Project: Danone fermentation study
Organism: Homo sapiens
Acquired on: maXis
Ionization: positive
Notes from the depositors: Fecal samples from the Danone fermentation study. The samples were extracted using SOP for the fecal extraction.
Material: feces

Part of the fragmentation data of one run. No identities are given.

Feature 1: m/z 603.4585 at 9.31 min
mz,Intensity
81.031,90
99.080,44
117.089,61
157.105,50
175.134,59
186.126,55
215.141,51
273.183,53
302.212,45
302.713,43
319.188,1000
320.189,70
447.295,89
563.366,57
601.447,101
601.525,79
601.556,63
603.459,850

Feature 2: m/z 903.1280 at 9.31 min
mz,Intensity
117.090,33
175.134,29
233.175,19
389.254,17
447.293,17
505.333,15
563.376,16
621.420,23
679.456,15
795.546,17
853.581,18
899.150,22
899.645,32
900.146,224
900.646,220
901.154,168
901.616,129
903.128,1000

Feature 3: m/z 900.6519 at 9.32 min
mz,Intensity
117.090,159
175.133,267
331.227,91
389.262,109
447.293,167
505.336,127
563.371,105
621.414,123
622.412,123
679.461,168
737.497,171
738.506,101
796.553,128
897.663,224
898.172,104
898.679,130
899.143,163
900.649,1000

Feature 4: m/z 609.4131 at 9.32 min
mz,Intensity
81.032,92
81.070,45
117.090,150
195.148,59
244.173,118
247.831,53
327.195,44
329.207,39
331.212,86
389.252,57
447.288,41
458.807,40
564.375,45
606.378,63
606.444,51
607.416,49
607.511,54
609.412,1000

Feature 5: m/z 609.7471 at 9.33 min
mz,Intensity
81.029,35
117.090,55
175.137,34
215.152,37
228.809,38
233.184,40
244.172,36
247.829,47
255.163,42
302.211,38
306.204,49
313.205,38
496.326,35
563.377,86
607.363,32
607.444,38
607.470,40
609.750,1000

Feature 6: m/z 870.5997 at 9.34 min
mz,Intensity
87.043,79
445.207,30
447.225,30
459.217,77
460.224,118
461.231,90
505.223,57
533.255,631
534.258,210
535.258,40
592.269,284
593.276,1000
594.278,389
595.283,83
710.662,39
850.074,29
867.611,46
870.605,109

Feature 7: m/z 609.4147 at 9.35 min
mz,Intensity
99.081,53
117.089,72
157.102,34
175.131,45
186.121,61
215.146,42
228.816,49
233.176,82
244.165,49
247.829,92
273.189,41
380.253,55
447.288,46
467.306,48
496.327,36
525.351,45
607.434,60
609.417,1000

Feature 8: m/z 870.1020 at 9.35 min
mz,Intensity
87.043,73
459.220,125
460.225,119
461.232,99
505.227,69
506.224,32
533.255,721
534.257,185
535.262,47
592.269,290
593.277,1000
594.279,310
595.282,63
710.666,32
849.570,35
850.075,42
867.636,43
870.099,190

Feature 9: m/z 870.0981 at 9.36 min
mz,Intensity
87.043,98
459.215,94
460.223,123
461.234,73
505.226,69
533.256,523
534.258,211
592.269,348
593.277,1000
594.278,379
595.281,51
710.664,60
849.569,69
850.087,64
850.580,41
867.630,64
868.120,39
870.101,240

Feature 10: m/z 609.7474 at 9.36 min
mz,Intensity
81.030,52
99.079,54
101.097,37
117.092,75
157.104,65
186.125,66
215.148,42
233.175,31
244.171,67
247.829,63
331.218,33
389.251,47
438.284,31
447.292,36
505.332,65
563.373,56
607.458,34
609.751,1000

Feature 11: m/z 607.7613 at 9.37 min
mz,Intensity
81.029,477
99.082,432
117.092,983
157.122,477
175.129,489
186.125,557
244.169,568
247.832,909
302.203,403
389.248,534
438.288,597
448.295,426
505.332,636
525.359,477
563.376,403
602.086,460
605.427,1000
605.465,511

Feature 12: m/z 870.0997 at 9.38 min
mz,Intensity
87.043,131
203.129,49
459.218,123
460.229,166
461.232,86
505.230,47
519.242,45
533.255,562
534.254,211
592.269,319
593.275,1000
594.277,347
595.282,61
849.575,104
850.065,76
867.630,54
868.124,60
870.102,289

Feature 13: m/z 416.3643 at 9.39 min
mz,Intensity
111.118,21
117.095,23
123.080,49
150.068,191
151.075,838
152.079,143
163.078,19
164.082,29
177.091,150
191.107,250
205.122,30
416.365,1000

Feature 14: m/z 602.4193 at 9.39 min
mz,Intensity
81.031,918
99.080,468
117.090,936
175.131,691
186.122,914
215.146,609
233.174,695
244.166,657
247.829,678
267.181,558
273.189,528
302.212,528
317.169,635
409.265,734
447.297,1000
505.338,541
563.370,481
599.464,537

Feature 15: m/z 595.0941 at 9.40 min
mz,Intensity
87.042,224
99.079,241
108.085,828
115.077,385
117.092,1000
137.107,447
166.128,330
175.133,830
186.123,303
195.147,323
204.155,221
215.144,257
233.175,695
292.302,234
310.313,369
389.243,341
447.289,398
593.590,294

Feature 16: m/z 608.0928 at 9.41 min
mz,Intensity
87.042,439
99.079,393
117.088,528
157.101,411
157.122,505
186.123,1000
233.175,430
273.188,481
325.231,425
331.199,378
351.230,453
389.236,645
409.264,547
447.296,696
506.347,430
563.375,626
605.432,458
606.445,584

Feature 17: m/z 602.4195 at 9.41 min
mz,Intensity
99.079,524
117.092,895
157.122,543
186.125,819
244.167,852
247.826,728
273.184,595
286.864,476
302.208,610
313.198,476
380.246,829
389.253,747
429.289,462
438.295,457
447.292,1000
467.804,538
505.336,505
599.466,719

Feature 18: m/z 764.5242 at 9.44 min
mz,Intensity
87.042,51
101.069,78
117.090,80
157.119,61
175.131,55
233.173,77
409.267,55
438.286,66
447.293,79
467.305,59
563.370,49
612.418,60
621.412,70
679.463,73
737.515,55
762.539,210
762.870,163
764.526,1000

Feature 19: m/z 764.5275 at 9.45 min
mz,Intensity
87.043,57
101.071,146
117.089,82
175.134,69
186.127,51
305.868,50
409.273,54
467.314,45
496.838,70
525.352,43
554.370,54
679.458,65
737.505,64
738.508,40
762.540,143
762.876,202
763.013,97
764.527,1000

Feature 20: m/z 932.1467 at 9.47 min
mz,Intensity
101.073,28
115.078,43
117.090,30
175.133,50
215.163,33
505.338,41
621.431,45
679.458,31
795.542,32
911.625,28
928.166,49
928.639,66
929.108,29
929.169,207
929.664,253
930.180,74
930.643,183
932.150,1000

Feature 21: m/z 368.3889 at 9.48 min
mz,Intensity
93.069,7
101.041,7
102.091,8
117.091,6
156.139,7
156.177,9
214.991,9
221.144,8
275.134,7
298.711,10
313.152,9
347.189,7
356.754,9
358.399,11
366.004,7
366.140,308
366.195,7
368.389,1000

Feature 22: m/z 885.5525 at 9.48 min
mz,Intensity
87.043,312
115.075,109
117.092,181
175.132,115
474.210,101
519.247,111
547.232,1000
548.236,256
549.238,97
579.263,134
606.245,104
607.258,705
608.259,285
806.561,157
882.589,120
882.675,318
883.654,283
885.557,923

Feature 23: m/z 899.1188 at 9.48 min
mz,Intensity
81.031,289
87.043,1000
157.104,272
175.132,219
389.248,216
447.291,289
563.379,303
622.428,243
679.466,315
795.550,265
853.584,250
878.605,299
879.111,330
895.695,240
896.655,313
897.172,228
897.591,216
899.126,891

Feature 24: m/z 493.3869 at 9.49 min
mz,Intensity
219.899,6
269.135,27
360.220,5
381.262,91
382.261,21
491.396,6
493.387,1000

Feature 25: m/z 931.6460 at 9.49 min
mz,Intensity
117.090,27
175.129,18
233.178,37
331.212,20
447.288,18
563.379,23
621.412,20
679.456,23
680.460,22
737.515,24
795.545,24
927.697,27
928.159,31
928.609,18
928.669,50
929.165,146
929.668,234
931.649,1000

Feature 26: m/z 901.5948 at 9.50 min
mz,Intensity
81.030,52
87.043,144
203.131,49
261.170,25
399.237,28
447.295,32
553.222,33
621.423,30
850.069,30
878.599,92
879.097,91
879.600,43
897.645,30
898.644,34
899.117,187
899.290,38
899.620,255
901.602,1000

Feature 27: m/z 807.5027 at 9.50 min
mz,Intensity
101.099,32
157.119,27
206.140,35
273.208,29
293.199,34
337.106,331
338.109,101
381.262,122
493.318,31
493.386,1000
494.393,331
495.393,69
803.579,37
804.075,40
804.580,93
805.085,29
805.523,87
805.567,52

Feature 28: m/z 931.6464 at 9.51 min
mz,Intensity
99.080,16
117.090,31
175.130,18
389.250,16
505.333,15
563.376,16
621.419,22
622.428,19
679.453,14
737.496,29
795.538,18
853.583,22
928.167,26
928.597,14
928.657,36
929.166,179
929.667,204
931.647,1000

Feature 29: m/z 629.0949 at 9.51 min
mz,Intensity
81.029,40
87.042,47
99.080,32
117.090,56
215.143,35
247.830,84
248.164,65
267.175,43
315.160,38
317.170,39
329.194,35
447.290,73
625.495,87
626.447,34
626.498,45
627.455,67
627.498,46
629.094,1000

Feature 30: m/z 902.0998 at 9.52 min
mz,Intensity
87.044,124
99.079,19
145.085,23
203.126,21
229.142,46
878.600,43
879.102,83
879.605,69
897.677,21
898.148,22
898.637,20
899.036,18
899.121,372
899.622,390
900.131,219
900.289,24
900.561,30
902.103,1000

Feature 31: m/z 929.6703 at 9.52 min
mz,Intensity
87.040,89
99.077,92
117.090,145
175.132,152
389.249,145
505.339,122
563.378,120
621.417,133
679.462,148
737.507,135
795.536,164
796.554,142
853.583,167
911.633,92
926.690,174
927.193,92
928.155,207
929.669,1000

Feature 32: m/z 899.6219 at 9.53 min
mz,Intensity
81.032,129
87.043,583
117.091,59
175.133,70
203.130,93
850.076,68
851.086,65
878.594,316
879.106,227
879.600,135
880.096,82
895.598,58
895.682,75
896.648,146
897.129,89
897.619,118
897.658,122
899.623,1000

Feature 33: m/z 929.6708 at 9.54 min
mz,Intensity
99.080,61
117.090,127
175.133,78
389.254,68
447.294,71
505.335,64
563.375,108
621.418,99
622.426,63
679.455,107
680.458,59
737.504,121
795.540,111
926.688,111
927.188,99
927.679,97
928.164,156
929.670,1000

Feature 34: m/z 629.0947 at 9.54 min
mz,Intensity
81.029,29
117.090,113
244.165,39
247.831,46
267.168,34
302.708,30
317.173,38
319.191,39
345.202,47
438.290,32
447.291,44
505.332,54
621.423,53
625.496,67
626.508,67
627.458,31
627.499,54
629.096,1000

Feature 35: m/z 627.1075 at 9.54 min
mz,Intensity
81.031,213
99.079,225
117.089,367
175.129,179
186.123,349
244.163,150
247.829,292
267.180,227
273.189,163
302.207,177
313.195,182
317.176,261
345.205,280
389.254,198
447.297,206
505.341,258
621.435,184
625.501,1000

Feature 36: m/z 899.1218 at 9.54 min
mz,Intensity
81.030,98
87.043,490
117.093,65
175.135,71
203.128,133
815.565,65
835.574,59
849.575,66
855.591,74
878.593,295
879.096,306
879.591,156
895.118,60
895.613,82
895.691,149
896.656,155
897.152,168
899.119,1000

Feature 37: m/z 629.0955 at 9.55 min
mz,Intensity
117.089,70
215.146,46
247.834,53
302.208,34
305.870,34
317.171,144
318.175,37
331.219,32
389.249,38
447.295,33
467.305,43
505.333,53
621.424,44
625.507,48
626.506,44
627.452,67
627.499,37
629.095,1000

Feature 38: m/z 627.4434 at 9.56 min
mz,Intensity
117.091,302
175.136,335
186.124,303
215.146,231
244.167,297
247.829,211
267.178,403
273.186,179
302.209,268
317.168,567
331.213,277
380.248,179
389.246,202
438.287,177
447.294,342
505.336,216
621.416,303
625.504,1000

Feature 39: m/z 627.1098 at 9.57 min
mz,Intensity
99.081,140
117.089,362
175.131,266
186.124,224
244.166,225
267.177,263
305.873,152
317.173,559
387.239,147
389.249,226
409.272,155
438.288,180
447.293,223
505.338,195
563.377,174
621.423,189
625.405,165
625.501,1000

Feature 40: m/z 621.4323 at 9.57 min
mz,Intensity
99.079,445
117.090,975
175.132,480
186.124,824
215.149,427
227.203,425
233.172,407
244.164,435
247.829,628
248.165,530
302.208,515
389.247,550
438.287,440
447.293,970
619.081,410
619.369,1000
619.434,756
619.484,432

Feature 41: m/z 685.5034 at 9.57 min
mz,Intensity
87.044,84
117.090,56
227.178,55
280.260,56
401.230,1000
402.231,264
403.248,118
414.298,212
513.251,83
628.766,80
647.354,56
664.612,76
682.641,82
683.497,83
683.541,58
683.631,70
683.943,66
685.502,986

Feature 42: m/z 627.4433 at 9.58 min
mz,Intensity
175.134,173
186.122,327
215.143,285
233.171,205
244.165,261
247.828,169
267.173,121
273.182,134
317.170,1000
325.223,188
389.251,279
438.289,156
447.293,281
505.341,185
563.377,198
621.419,143
625.396,143
625.503,942

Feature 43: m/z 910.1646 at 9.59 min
mz,Intensity
87.041,262
99.079,340
101.097,302
108.083,267
117.090,1000
157.121,203
166.128,251
173.114,142
175.133,901
204.153,170
224.166,114
233.174,696
234.175,160
262.194,259
271.192,132
291.216,424
523.389,142
907.657,180

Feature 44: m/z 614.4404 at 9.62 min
mz,Intensity
87.041,233
99.081,171
108.085,573
117.090,1000
137.106,463
166.126,243
175.133,404
186.126,188
195.155,186
195.809,253
215.150,173
233.175,280
299.164,220
611.402,418
611.458,271
611.898,237
612.417,280
612.474,159

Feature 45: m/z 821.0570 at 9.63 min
mz,Intensity
99.079,62
101.068,60
157.124,235
215.162,56
233.179,54
322.223,53
651.496,54
764.199,55
764.517,66
797.557,160
798.559,62
817.077,73
817.598,67
817.639,57
818.072,302
818.581,332
819.078,90
821.056,1000

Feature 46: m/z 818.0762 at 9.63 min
mz,Intensity
99.079,125
117.091,172
157.122,101
175.130,117
651.488,119
764.194,224
764.523,218
764.880,178
797.537,141
798.053,172
813.636,99
814.536,470
815.036,398
815.563,1000
815.655,117
816.065,341
816.575,481
818.084,385

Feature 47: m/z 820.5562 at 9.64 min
mz,Intensity
117.087,52
157.121,50
175.135,46
215.162,47
233.175,73
651.493,56
764.193,57
764.851,47
765.895,33
797.545,34
798.062,45
816.535,44
816.574,78
817.567,79
817.994,52
818.074,221
818.577,244
820.556,1000

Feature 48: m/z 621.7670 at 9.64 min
mz,Intensity
115.077,233
117.092,261
175.136,258
186.124,247
215.148,309
227.201,458
233.171,284
244.168,356
247.833,411
273.190,374
302.205,268
389.249,275
409.266,253
447.298,340
505.333,307
619.366,1000
619.432,631
619.471,274

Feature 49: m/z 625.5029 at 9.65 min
mz,Intensity
81.029,94
99.080,98
101.095,93
117.092,210
175.132,144
186.125,94
244.165,111
247.832,92
248.165,107
267.177,120
305.875,163
389.253,116
409.259,105
409.772,114
438.294,94
447.290,150
623.483,89
625.503,1000

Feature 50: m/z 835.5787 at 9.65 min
mz,Intensity
87.042,149
117.091,223
157.120,178
175.131,191
233.172,139
264.180,109
363.252,89
438.286,91
496.336,110
496.842,103
525.353,110
641.428,83
679.478,92
814.544,103
832.676,116
833.095,227
833.592,196
835.574,1000

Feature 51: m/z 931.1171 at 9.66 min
mz,Intensity
87.043,192
117.090,100
389.249,57
447.295,111
505.333,85
563.375,100
621.419,154
679.464,118
737.503,150
795.544,108
853.585,85
907.618,121
908.119,149
911.622,58
928.138,278
928.643,277
929.164,645
931.125,1000

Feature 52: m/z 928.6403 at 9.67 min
mz,Intensity
87.043,625
117.090,218
389.253,166
447.294,261
505.337,329
563.377,231
621.415,151
679.461,326
680.457,177
737.496,177
795.539,146
853.590,174
908.121,371
908.619,269
925.661,191
926.170,174
926.682,270
928.642,1000

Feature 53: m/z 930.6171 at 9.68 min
mz,Intensity
87.042,95
99.079,37
447.289,25
505.335,39
679.464,32
737.485,24
795.546,36
853.583,34
907.622,58
908.130,54
908.621,47
909.103,33
926.669,39
927.186,44
927.611,64
928.141,327
928.645,296
930.618,1000

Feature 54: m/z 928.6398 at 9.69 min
mz,Intensity
81.031,125
87.044,428
99.078,110
447.296,138
563.376,135
621.415,105
679.460,137
737.499,150
795.536,102
796.558,116
907.613,429
908.114,352
908.628,196
925.674,227
926.156,116
926.662,150
926.706,133
928.639,1000

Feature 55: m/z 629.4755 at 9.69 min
mz,Intensity
81.028,116
99.082,52
117.091,104
157.122,63
233.173,59
247.834,65
302.207,53
305.873,55
317.172,852
318.176,156
331.205,55
345.204,84
409.270,58
447.295,95
563.375,84
626.504,191
627.464,133
629.471,1000

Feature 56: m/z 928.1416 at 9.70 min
mz,Intensity
87.043,307
203.126,101
233.170,57
389.250,58
563.373,69
621.417,81
679.468,58
737.508,54
795.544,69
907.620,199
908.118,186
908.613,88
909.124,55
924.016,74
924.638,55
925.659,232
926.171,140
928.140,1000

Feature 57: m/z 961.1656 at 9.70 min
mz,Intensity
87.044,40
175.131,31
273.179,23
337.112,28
503.314,22
505.339,31
622.424,29
795.550,42
931.126,22
956.687,25
957.167,48
957.677,70
958.190,142
958.683,126
959.188,84
959.531,30
959.664,265
961.168,1000

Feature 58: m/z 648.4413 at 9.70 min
mz,Intensity
81.030,64
99.079,52
117.089,81
175.130,62
186.128,44
267.176,67
305.873,80
337.102,572
338.105,101
361.241,44
505.341,45
563.379,68
608.416,65
645.450,51
645.511,61
646.463,54
646.510,59
648.443,1000

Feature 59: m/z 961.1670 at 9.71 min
mz,Intensity
117.090,39
175.134,27
313.200,18
447.285,18
679.460,25
737.502,21
795.541,27
853.591,20
912.631,18
949.665,16
957.187,34
957.685,87
958.118,19
958.194,154
958.689,196
959.192,170
959.656,211
961.168,1000

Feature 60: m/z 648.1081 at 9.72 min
mz,Intensity
81.030,38
99.079,44
101.068,43
117.090,76
175.134,35
186.123,69
233.174,58
244.167,37
254.957,42
302.206,38
337.104,426
338.109,48
389.247,36
438.288,47
608.423,90
621.415,63
646.480,71
648.107,1000

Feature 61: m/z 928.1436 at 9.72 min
mz,Intensity
87.043,691
157.123,117
203.126,152
255.159,93
447.301,95
505.332,99
591.359,99
765.498,100
907.622,351
908.123,414
908.610,141
909.132,134
923.632,105
924.010,198
925.019,139
925.669,238
926.165,169
928.140,1000

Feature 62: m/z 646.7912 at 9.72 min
mz,Intensity
99.079,253
115.966,336
117.090,457
175.134,328
267.175,313
273.183,268
298.204,257
305.871,257
337.104,1000
438.292,358
447.288,241
467.312,272
487.315,234
505.331,317
563.381,298
603.416,253
608.423,770
621.407,298

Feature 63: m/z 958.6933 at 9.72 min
mz,Intensity
99.080,165
117.089,310
389.254,95
505.337,209
563.371,110
621.419,106
679.456,111
680.448,88
737.518,136
795.552,120
853.585,104
873.601,146
911.610,89
955.696,140
956.220,104
956.697,181
957.159,152
958.687,1000

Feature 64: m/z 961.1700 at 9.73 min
mz,Intensity
117.090,27
233.178,20
447.294,24
563.374,20
679.458,28
737.497,20
795.549,26
796.542,20
853.576,21
911.620,19
957.181,36
957.680,42
958.189,263
958.329,21
958.689,264
959.194,133
959.658,206
961.169,1000

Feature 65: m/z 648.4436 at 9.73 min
mz,Intensity
81.029,26
101.070,29
117.088,69
186.125,39
233.175,40
244.166,52
247.831,24
267.176,49
337.105,275
371.249,26
380.244,30
409.266,35
447.291,40
563.384,34
608.423,48
632.429,29
646.424,48
648.444,1000

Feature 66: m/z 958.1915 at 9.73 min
mz,Intensity
99.082,150
117.089,190
175.131,176
389.254,170
505.335,110
563.374,107
621.420,266
679.459,376
680.464,101
737.502,219
793.528,114
795.547,170
853.585,170
854.591,114
954.685,194
955.694,278
956.214,181
958.189,1000

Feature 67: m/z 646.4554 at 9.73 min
mz,Intensity
87.043,318
101.069,439
117.088,345
175.131,548
186.123,436
244.163,339
247.830,343
254.951,424
267.179,306
337.105,1000
380.247,412
409.268,400
438.294,397
447.289,542
505.337,464
603.411,321
621.414,300
643.501,345

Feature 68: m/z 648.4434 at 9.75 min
mz,Intensity
81.030,35
101.070,27
117.090,41
175.134,35
186.125,45
244.164,69
247.834,48
254.956,32
273.189,25
325.222,27
337.105,187
409.270,34
563.377,27
621.422,41
646.466,33
646.783,31
646.932,26
648.444,1000

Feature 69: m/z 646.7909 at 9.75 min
mz,Intensity
81.032,279
101.073,300
117.089,543
175.132,409
186.121,547
233.178,413
244.165,388
247.832,501
267.176,535
273.188,300
305.870,262
313.196,262
337.104,1000
389.248,262
447.288,486
505.332,272
563.376,524
621.418,415

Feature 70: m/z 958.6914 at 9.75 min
mz,Intensity
117.089,173
175.133,113
233.180,103
447.292,108
505.328,97
563.373,119
621.419,121
622.425,75
677.442,79
679.456,189
737.499,118
738.508,116
795.544,189
853.583,151
911.623,96
956.226,122
957.187,125
958.692,1000

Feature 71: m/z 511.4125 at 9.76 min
mz,Intensity
142.939,416
160.948,27
226.220,20
227.139,124
253.265,33
254.246,40
271.275,16
282.280,17
283.172,18
283.297,15
299.318,15
310.306,19
495.389,18
508.580,188
509.262,51
509.510,121
509.586,123
511.412,1000

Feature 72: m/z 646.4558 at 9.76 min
mz,Intensity
81.028,627
87.042,489
101.070,462
117.090,1000
186.124,636
233.169,456
247.830,562
267.178,474
305.876,449
313.200,434
325.218,508
337.104,856
389.252,737
438.283,404
447.295,795
505.333,480
563.371,612
621.417,823

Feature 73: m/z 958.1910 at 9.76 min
mz,Intensity
99.081,127
117.090,236
175.134,134
233.177,124
389.254,122
447.294,111
505.338,129
563.373,181
621.417,184
679.458,221
737.502,229
738.502,112
795.544,138
796.548,129
853.579,121
955.724,136
956.209,131
958.188,1000

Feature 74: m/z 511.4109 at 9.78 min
mz,Intensity
121.095,27
142.883,42
142.938,1000
144.937,48
160.949,73
227.134,84
254.254,38
255.250,28
271.305,28
282.280,142
283.262,33
353.335,26
465.383,37
508.585,399
509.255,40
509.510,147
509.591,154
511.409,625
